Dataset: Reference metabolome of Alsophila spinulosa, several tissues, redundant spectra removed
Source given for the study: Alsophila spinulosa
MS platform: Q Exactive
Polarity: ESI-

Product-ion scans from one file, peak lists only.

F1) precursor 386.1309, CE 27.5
# ++++ (>70%)
61.988
# + (<10%)
161.082

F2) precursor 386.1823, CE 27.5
# ++++ (>70%)
61.988

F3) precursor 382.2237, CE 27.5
# ++++ (>70%)
61.988

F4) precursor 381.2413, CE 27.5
# ++++ (>70%)
59.014; 217.003
# ++ (10-30%)
59.958; 105.904; 162.808; 174.992; 231.886; 244.221

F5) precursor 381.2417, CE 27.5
# ++++ (>70%)
59.014; 217.004
# ++ (10-30%)
59.993; 63.914; 92.109; 103.989; 141.951; 174.992; 195.922; 216.065; 307.192; 321.681

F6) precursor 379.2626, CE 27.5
# ++++ (>70%)
53.288; 54.823; 60.135; 89.185; 112.167; 132.704; 152.830; 245.821
# +++ (30-70%)
57.747

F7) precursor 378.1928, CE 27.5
# ++++ (>70%)
61.988

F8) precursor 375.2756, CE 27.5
# ++++ (>70%)
59.014

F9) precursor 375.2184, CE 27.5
# ++++ (>70%)
59.014
# ++ (10-30%)
217.004
# + (<10%)
174.992

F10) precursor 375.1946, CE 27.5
# ++++ (>70%)
59.014; 217.003
# +++ (30-70%)
174.992
# ++ (10-30%)
61.988
# + (<10%)
67.923

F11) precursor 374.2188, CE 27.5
# ++++ (>70%)
61.988

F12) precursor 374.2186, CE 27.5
# ++++ (>70%)
61.988

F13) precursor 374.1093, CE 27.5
# ++++ (>70%)
61.988
# + (<10%)
59.014

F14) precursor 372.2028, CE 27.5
# ++++ (>70%)
61.988

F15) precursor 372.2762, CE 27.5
# ++++ (>70%)
147.029; 353.081
# +++ (30-70%)
55.147; 56.248; 61.988; 63.553; 67.460; 79.700; 101.683; 148.277

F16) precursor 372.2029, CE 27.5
# ++++ (>70%)
61.988

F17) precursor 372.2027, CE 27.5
# ++++ (>70%)
61.988

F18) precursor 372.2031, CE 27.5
# ++++ (>70%)
61.988

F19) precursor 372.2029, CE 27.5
# ++++ (>70%)
61.988

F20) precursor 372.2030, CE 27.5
# ++++ (>70%)
61.988

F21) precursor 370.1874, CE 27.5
# ++++ (>70%)
61.988

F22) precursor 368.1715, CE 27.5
# ++++ (>70%)
61.988

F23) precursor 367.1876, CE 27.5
# ++++ (>70%)
61.988

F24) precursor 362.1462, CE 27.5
# ++++ (>70%)
59.014
# + (<10%)
302.125

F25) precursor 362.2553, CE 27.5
# ++++ (>70%)
61.988

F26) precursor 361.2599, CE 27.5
# ++++ (>70%)
59.014

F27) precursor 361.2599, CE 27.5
# ++++ (>70%)
59.014

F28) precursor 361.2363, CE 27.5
# ++++ (>70%)
279.233
# ++ (10-30%)
59.014; 361.237

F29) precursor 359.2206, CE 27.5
# ++++ (>70%)
277.217
# +++ (30-70%)
59.014
# ++ (10-30%)
359.221

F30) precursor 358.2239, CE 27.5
# ++++ (>70%)
61.988
